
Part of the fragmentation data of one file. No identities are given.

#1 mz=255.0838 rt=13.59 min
TOP:
255.0839 / 213.0369
